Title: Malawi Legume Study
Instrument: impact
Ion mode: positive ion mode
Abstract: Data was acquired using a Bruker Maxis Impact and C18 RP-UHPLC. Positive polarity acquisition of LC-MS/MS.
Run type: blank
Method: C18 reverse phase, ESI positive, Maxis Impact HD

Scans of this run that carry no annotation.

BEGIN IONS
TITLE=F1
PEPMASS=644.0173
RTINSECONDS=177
644.0097 999
641.5113 146
641.1919 22
641.0029 469
640.3412 14
617.9621 15
603.0359 36
602.0181 208
582.0150 28
542.0039 18
523.0165 12
519.0073 19
513.0049 15
461.0117 19
455.9852 27
413.1643 12
393.9747 18
353.9563 12
352.9431 21
350.9194 15
347.2146 12
316.9420 13
307.9654 13
274.9453 14
247.8999 13
232.9299 17
186.0051 15
147.1163 17
END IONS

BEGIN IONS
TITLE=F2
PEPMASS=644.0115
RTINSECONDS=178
644.0107 999
642.5049 22
642.0140 23
641.5002 99
641.0040 236
640.8627 20
623.0284 26
622.0243 20
603.0142 33
602.0229 146
601.2538 27
577.9537 18
562.0112 15
543.9842 17
541.9982 18
518.0000 17
494.0084 16
456.0916 17
455.9833 22
403.2101 17
337.0334 15
321.9169 15
311.9517 28
308.7072 28
288.9431 21
267.9445 17
246.9199 21
190.9949 15
END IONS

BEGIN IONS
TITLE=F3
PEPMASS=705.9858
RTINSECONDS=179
705.9871 380
667.4347 98
645.0133 165
644.0131 999
643.9360 63
629.3992 51
622.0228 112
602.0290 57
582.7853 65
582.0276 71
569.9658 45
555.7838 92
518.0192 45
514.0558 45
478.5258 53
467.2004 47
467.1208 47
361.1736 43
340.9546 51
337.9826 57
329.9456 43
325.0394 96
321.9213 51
287.0001 63
252.9748 43
217.9724 69
128.9526 59
84.0802 43
END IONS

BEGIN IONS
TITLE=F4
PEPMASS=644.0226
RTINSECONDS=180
642.4808 44
642.0073 65
641.5009 373
641.1554 35
641.0023 999
639.9753 43
639.3571 34
618.0012 44
603.0250 45
602.0227 442
601.9456 63
582.0042 63
560.9710 37
542.0080 38
538.0212 35
535.9420 34
508.5146 43
498.0044 51
492.9655 34
475.9937 38
456.0842 36
351.9661 40
331.9617 43
309.7488 35
286.0458 42
243.9447 49
190.9780 40
188.0135 34
END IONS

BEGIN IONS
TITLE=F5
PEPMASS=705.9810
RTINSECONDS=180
705.9863 203
656.3994 64
646.0146 85
644.9986 176
644.0076 999
643.8889 94
643.0517 70
640.9443 85
637.9967 64
622.0658 76
603.0280 91
602.8256 67
602.0147 194
558.9773 67
558.0108 97
530.8019 61
518.0049 76
516.9724 88
485.9861 61
455.9800 82
347.9464 88
297.0369 76
285.9534 125
283.2110 88
272.9936 73
251.9714 82
219.0999 106
86.9095 64
END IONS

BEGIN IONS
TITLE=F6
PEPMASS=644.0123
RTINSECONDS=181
644.0097 999
642.0166 50
641.5076 81
641.2540 15
641.0018 338
622.0389 23
604.0182 19
603.0099 29
602.5895 11
602.0190 124
601.8979 13
590.4053 11
582.0142 23
573.6414 12
541.0169 16
518.9961 13
518.0102 45
499.9962 23
461.0069 11
451.9155 13
447.8484 11
395.2856 10
393.9648 16
373.9593 10
362.8874 11
248.9874 17
245.9324 20
174.9670 12
END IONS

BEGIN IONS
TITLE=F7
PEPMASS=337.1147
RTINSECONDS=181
335.1142 705
331.0663 823
328.0183 646
290.2806 999
277.0982 646
275.0086 500
271.0224 793
249.0896 734
247.0709 646
235.1048 734
232.2454 823
220.9592 529
219.0067 470
212.9172 558
189.0407 470
152.0400 969
131.0013 852
107.0723 764
END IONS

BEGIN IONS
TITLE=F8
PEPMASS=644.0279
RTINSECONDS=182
641.7122 64
641.5014 114
641.0058 999
637.9658 106
636.3706 60
633.2197 58
623.0357 71
606.1465 73
603.0276 141
602.0215 743
583.0411 62
582.0096 141
562.0002 79
557.4160 62
542.0096 69
537.3388 60
522.0137 71
520.4651 58
519.0104 139
507.7537 58
455.9800 106
430.8596 60
398.9720 58
393.9686 83
284.8396 66
233.1511 60
121.9794 58
119.0140 56
END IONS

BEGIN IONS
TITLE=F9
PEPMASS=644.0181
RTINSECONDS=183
644.0098 999
642.4930 28
642.0065 52
641.5045 131
641.0005 323
637.9568 21
617.9761 52
603.0216 63
602.0177 191
601.9566 31
583.0124 24
582.0158 53
540.9523 25
540.0072 34
538.0108 26
520.1236 23
518.0179 42
455.9871 35
422.9406 21
421.0996 21
371.9680 23
308.6868 21
290.8950 20
248.9184 29
246.9205 27
245.9354 20
210.9196 22
165.0228 21
END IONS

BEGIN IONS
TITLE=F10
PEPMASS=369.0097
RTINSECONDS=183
360.0121 465
358.0145 758
357.4331 534
351.8718 586
351.3907 637
349.7057 637
348.0080 999
341.2454 517
339.2221 637
336.8935 448
328.7365 672
316.9379 689
308.0011 534
297.9920 568
294.9498 655
285.9501 431
265.9385 500
251.9365 586
247.9325 879
247.8951 568
231.8799 551
229.9214 465
209.9473 448
168.9686 517
131.9604 448
120.9786 465
END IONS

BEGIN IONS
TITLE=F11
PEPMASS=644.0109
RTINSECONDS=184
644.0098 999
642.0069 42
641.5085 118
641.0038 294
640.9055 13
637.9735 14
617.9634 13
604.0316 11
603.0553 23
603.0245 16
602.0208 104
601.9000 16
582.0184 19
566.4415 16
542.0051 19
538.0137 18
518.0073 23
511.0087 13
477.6572 15
455.9898 26
437.9928 13
416.9898 15
408.7060 11
393.9702 20
348.0076 13
340.8546 13
210.9190 13
191.9572 20
END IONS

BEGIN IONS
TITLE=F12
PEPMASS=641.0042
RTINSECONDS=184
641.0015 999
637.9684 95
619.9644 67
603.0228 52
602.0193 634
601.7119 38
582.0234 154
581.4864 47
540.0137 73
538.0079 55
530.9998 44
521.9907 45
518.0035 119
479.9849 45
455.9835 44
438.4847 40
427.8082 38
375.9606 45
373.9724 66
307.9972 60
294.9459 37
270.0007 49
269.9624 52
227.9287 69
222.9843 37
210.9237 55
203.9714 58
102.0552 38
END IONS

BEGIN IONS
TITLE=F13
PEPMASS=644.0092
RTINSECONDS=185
644.0112 999
642.0074 44
641.5014 101
641.0024 305
637.9734 19
622.0335 16
615.9664 16
607.1085 17
603.0751 16
603.0261 57
602.0197 162
601.9359 17
599.3885 13
582.0564 13
576.9291 15
562.0081 20
561.6121 15
542.0002 22
538.0152 19
518.0076 13
477.0262 14
459.4773 17
437.1375 15
393.9653 20
378.3195 13
311.0094 13
186.9646 21
160.9560 15
END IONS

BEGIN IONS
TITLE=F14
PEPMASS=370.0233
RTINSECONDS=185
368.2548 388
360.0141 564
358.0009 435
355.9534 540
355.2015 400
350.0087 999
349.0104 987
340.2147 376
340.0005 494
329.3342 435
318.9626 482
309.1374 411
307.9493 458
285.9563 658
274.9261 470
271.9260 540
265.9573 576
265.9127 400
259.9588 447
247.9279 411
232.9760 400
185.9544 529
END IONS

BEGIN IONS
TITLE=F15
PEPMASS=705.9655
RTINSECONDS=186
647.0980 50
645.0282 204
644.3968 56
644.0081 999
621.9958 85
610.9523 48
602.0248 199
594.9722 46
532.0023 56
504.7268 42
493.4960 56
476.9395 44
425.9466 71
418.0466 42
412.9175 44
398.4754 44
397.0445 73
393.9710 42
382.1275 48
369.4274 48
358.8831 50
348.8454 58
330.8586 44
285.7975 62
231.9069 42
216.9897 48
215.0202 46
190.9040 58
END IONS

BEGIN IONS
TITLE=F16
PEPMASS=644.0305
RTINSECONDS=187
642.0148 132
641.5134 735
641.1693 95
641.0021 999
637.9722 111
622.0383 177
617.9825 89
603.0089 62
602.0235 672
582.0204 93
577.9580 84
562.0037 62
527.0338 70
518.0129 64
455.9940 66
435.9800 62
432.9140 70
393.9703 76
377.0289 76
373.9706 95
373.2577 70
353.2618 60
339.0070 56
309.9542 58
274.9435 58
258.0081 58
246.9278 84
186.9632 91
END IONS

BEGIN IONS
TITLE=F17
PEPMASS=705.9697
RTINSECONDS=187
664.0095 75
663.3890 73
646.0092 99
644.9951 110
644.0102 999
642.8125 75
639.0057 87
603.0282 52
602.9843 63
602.0147 85
593.9949 78
582.0161 63
580.8588 54
568.0839 82
477.9401 56
393.9684 59
393.4350 49
372.0444 71
354.8991 54
348.1061 68
312.9185 66
308.1388 59
307.9756 56
290.9285 73
227.9259 92
206.9713 71
167.0113 54
84.9582 54
END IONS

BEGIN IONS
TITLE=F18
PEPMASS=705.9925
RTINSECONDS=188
705.9850 107
646.0080 61
645.0057 211
644.0103 999
641.9210 37
641.5165 44
622.0189 141
621.6902 48
602.0222 72
601.9889 70
600.0547 43
590.8338 55
580.7288 57
571.4359 37
558.9904 48
558.0598 50
550.1242 37
496.4233 50
416.9067 44
376.9061 44
336.4003 46
254.9287 44
254.8547 46
244.9259 52
233.0034 48
221.0685 52
112.9911 50
84.0790 48
END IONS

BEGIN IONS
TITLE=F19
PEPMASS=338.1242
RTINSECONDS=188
332.2260 703
331.2013 703
323.2182 740
321.1660 629
302.9836 962
295.1942 925
286.0652 814
280.1317 888
279.1945 740
276.0288 814
253.8838 999
194.9987 703
174.0931 925
170.9586 777
165.9621 851
144.9271 962
136.1157 740
END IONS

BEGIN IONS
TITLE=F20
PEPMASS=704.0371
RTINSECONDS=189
689.0905 57
673.5460 53
661.8867 65
645.0046 189
644.0161 999
643.9110 141
641.0032 84
626.7036 57
624.3455 62
623.0448 86
622.0237 84
621.8297 65
605.4214 74
602.0275 222
601.9716 57
592.8287 57
540.0030 57
455.9933 55
437.8251 53
396.8667 84
393.9285 84
386.0953 74
359.9101 60
350.9230 67
341.4055 53
332.9309 55
327.9745 65
273.9622 53
END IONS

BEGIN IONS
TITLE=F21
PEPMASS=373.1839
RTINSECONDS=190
373.1814 310
358.0037 875
350.0109 345
349.0003 999
348.6661 398
341.2531 327
339.0024 946
337.3486 345
330.0760 318
327.0022 398
313.9512 389
312.9387 310
309.9730 292
287.9691 300
271.9299 398
270.9282 310
247.9319 796
246.9228 362
228.9124 283
212.9119 327
201.9806 300
END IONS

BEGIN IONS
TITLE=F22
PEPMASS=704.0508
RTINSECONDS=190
678.9750 46
647.1513 58
645.0244 186
644.9766 61
644.0112 999
642.0015 44
622.0083 61
616.3108 54
592.8637 44
589.3314 48
564.3600 52
518.2909 52
498.4608 48
464.4591 61
453.7716 42
411.1840 46
409.9086 50
400.9733 44
362.8056 67
342.9394 46
329.9521 44
315.8514 58
313.9458 42
305.3312 56
260.9934 48
212.9141 42
134.9964 48
110.9773 48
END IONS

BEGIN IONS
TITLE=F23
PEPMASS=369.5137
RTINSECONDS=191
360.2486 270
358.0120 471
349.0100 999
348.7491 190
348.0086 316
346.8657 207
344.8918 195
325.0031 224
321.3986 195
316.9951 195
316.9393 201
310.2107 253
309.2202 218
293.0803 184
291.9442 258
275.9733 264
274.9348 276
247.9354 379
245.9373 281
243.9400 190
234.9194 218
229.9223 212
212.9170 287
208.9667 207
185.9508 258
172.0045 190
157.0041 212
END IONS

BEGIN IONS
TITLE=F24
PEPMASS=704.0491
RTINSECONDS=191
645.0176 69
644.0120 999
635.3423 58
611.4975 53
602.0270 168
592.3445 66
574.8972 64
542.0200 62
472.4605 58
471.8210 66
459.9482 62
434.8321 55
408.8609 58
403.4899 73
384.9513 64
346.8606 58
339.9822 66
319.3550 53
318.8950 69
315.9478 51
290.9121 71
284.9782 53
275.9209 60
271.9330 69
260.0754 64
253.9769 55
230.8982 75
83.0252 51
END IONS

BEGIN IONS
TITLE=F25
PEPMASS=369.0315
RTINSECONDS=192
367.1510 239
350.0014 299
349.0053 606
348.3885 248
348.0022 290
339.2202 265
338.9999 452
338.7001 222
329.6791 239
328.9995 623
326.7331 222
319.9827 239
319.0065 299
316.2111 213
311.9466 410
302.9320 265
298.6753 256
291.9480 316
271.9288 273
271.8456 359
269.9325 401
248.9169 307
247.9367 999
245.9375 350
227.9245 273
207.8984 230
191.9549 273
END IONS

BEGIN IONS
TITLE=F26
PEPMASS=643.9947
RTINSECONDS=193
642.3350 58
642.0056 93
641.5037 212
641.2157 56
641.0078 999
637.9800 53
624.1217 64
619.9749 56
610.9230 69
603.0263 67
602.0156 500
582.8918 58
582.0223 93
579.9519 80
543.0118 65
542.0010 93
538.0269 84
533.8901 65
522.0063 131
518.0004 102
463.8202 56
455.9886 71
398.9662 49
373.9605 78
311.9478 93
307.9995 62
247.9091 53
228.9789 47
END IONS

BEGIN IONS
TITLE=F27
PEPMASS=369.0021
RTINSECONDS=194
360.8334 369
360.0186 630
359.2412 440
358.0090 642
355.7847 440
351.9594 464
349.0145 999
341.9657 476
339.9931 511
339.2284 369
334.1900 476
332.6786 380
331.0694 452
329.9926 380
327.9490 690
318.9967 523
311.2775 404
292.0061 357
281.9153 452
269.9494 500
247.9320 701
245.9378 738
244.9780 428
243.9339 357
230.9191 369
229.9203 511
196.9217 464
192.8848 357
END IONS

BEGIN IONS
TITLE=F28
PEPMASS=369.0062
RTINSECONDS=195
360.0079 642
357.7231 248
349.0071 999
348.4054 270
348.0137 233
342.0261 219
341.2216 241
338.9990 445
338.0012 430
291.9746 321
284.9403 255
268.9583 255
254.9196 306
247.9321 321
245.9391 314
243.9438 226
229.9230 241
212.9153 846
183.9543 226
182.9739 379
164.0037 248
157.0004 627
END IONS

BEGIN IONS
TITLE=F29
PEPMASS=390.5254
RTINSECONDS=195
377.9363 400
360.6932 314
360.0087 314
359.9769 400
358.0109 314
352.3986 457
349.0041 999
348.7546 514
343.0552 400
340.7233 357
340.2424 357
340.0037 400
339.7466 342
339.0073 485
336.1045 685
334.9064 400
331.8688 428
327.8474 328
314.9496 385
279.0360 428
272.9720 314
267.9365 314
215.9920 328
215.0215 585
212.9759 371
197.1962 913
177.0896 328
123.1617 357
END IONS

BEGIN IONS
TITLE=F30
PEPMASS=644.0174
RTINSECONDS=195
644.0081 999
641.4997 145
641.0015 264
622.0295 54
619.8300 27
602.0235 225
601.9609 48
599.9758 35
582.0117 80
563.4537 30
562.0145 31
542.6341 22
540.0097 32
518.0233 24
501.9940 31
495.9558 22
454.0268 31
352.0371 22
350.0106 22
326.9705 23
320.8142 23
293.2910 23
287.9799 22
247.9282 46
245.9400 37
231.9723 22
167.9972 22
162.9181 22
END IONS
